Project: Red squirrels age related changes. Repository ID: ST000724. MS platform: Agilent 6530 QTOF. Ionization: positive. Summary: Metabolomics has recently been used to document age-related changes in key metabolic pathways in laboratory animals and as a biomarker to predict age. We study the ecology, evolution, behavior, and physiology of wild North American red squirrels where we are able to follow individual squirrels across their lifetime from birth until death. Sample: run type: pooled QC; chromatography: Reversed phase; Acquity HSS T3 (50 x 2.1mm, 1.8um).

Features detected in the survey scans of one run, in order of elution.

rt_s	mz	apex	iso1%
744	404.202	3.3e3	39
747	142.159	3.1e3	-
748	195.101	8.7e3	13
748	155.107	5.5e3	-
757	193.062	4.8e3	21
758	135.117	4.1e3	-
758	384.205	2.5e3	-
761	265.060	5.3e3	15
761	243.080	4.6e3	-
762	194.118	2.4e3	-
764	143.960	5.8e3	-
766	143.030	2.3e3	-
767	315.195	2.8e3	-
767	491.228	3.2e3	32
768	426.215	3.0e3	42
768	401.194	3.3e3	25
769	379.210	2.9e3	24
772	215.104	1.1e4	16
772	175.112	3.0e3	-
772	477.250	3.9e3	-
774	253.141	2.4e3	-
777	123.003	2.3e3	-
778	149.003	3.4e3	-
779	197.116	3.0e3	-
780	157.122	2.9e3	-
780	139.112	3.4e3	18
784	166.087	3.0e3	-
787	143.991	2.3e3	-
788	477.249	2.5e3	-
788	448.228	3.0e3	45
788	297.184	2.9e3	24
788	535.255	2.9e3	-
790	207.136	4.7e3	-
790	355.139	2.4e3	-
791	314.233	1.3e4	-
791	225.111	1.2e4	11
791	193.159	4.7e3	-
791	175.148	2.5e3	-
791	409.184	1.0e4	26
797	224.127	4.8e3	-
797	202.144	4.7e3	-
797	245.071	2.9e3	-
799	166.086	5.7e3	-
800	181.121	2.7e3	-
801	203.104	2.5e3	-
803	399.163	5.8e3	-
807	422.130	3.3e3	43
807	470.241	2.9e3	55
811	143.990	2.3e3	-
815	389.230	2.4e3	28
815	97.969	5.9e3	-
816	361.202	9.4e3	23
816	383.184	3.1e3	25
816	253.142	4.6e3	-
821	537.266	3.8e3	32
821	214.089	4.0e3	-
821	303.232	2.4e3	27
822	223.130	4.2e3	-
822	183.136	2.5e3	-
822	236.073	4.3e3	-
823	236.070	5.0e3	-
823	422.128	4.4e3	56
823	383.172	2.4e3	27
823	97.983	5.4e3	-
824	246.022	9.9e3	16
824	136.045	4.1e3	-
824	287.049	3.6e3	-
824	235.029	3.6e3	-
824	253.067	2.9e3	-
824	339.092	2.4e3	20
824	133.065	1.1e4	-
824	277.042	8.0e3	19
824	230.050	7.7e3	14
824	151.077	5.7e3	-
824	139.018	3.5e3	-
824	276.055	3.3e3	-
824	189.022	2.8e3	-
825	209.116	1.2e4	-
825	139.022	2.8e3	-
825	281.137	2.7e3	-
825	253.140	2.5e3	-
825	187.133	6.2e3	19
826	253.143	2.8e3	-
826	169.122	2.6e3	-
826	249.114	2.4e3	-
827	126.087	2.7e3	-
828	411.200	2.8e3	23
830	116.031	2.6e3	-
833	283.204	2.4e3	-
835	225.111	1.1e4	14
835	185.117	5.8e3	12
835	409.183	2.6e3	27
840	611.326	2.6e3	32
841	479.264	4.2e3	37
841	537.268	3.8e3	37
841	149.003	3.3e3	-
842	747.409	5.8e3	55
843	194.118	2.4e3	-
844	249.112	3.2e3	-
844	143.989	2.7e3	-
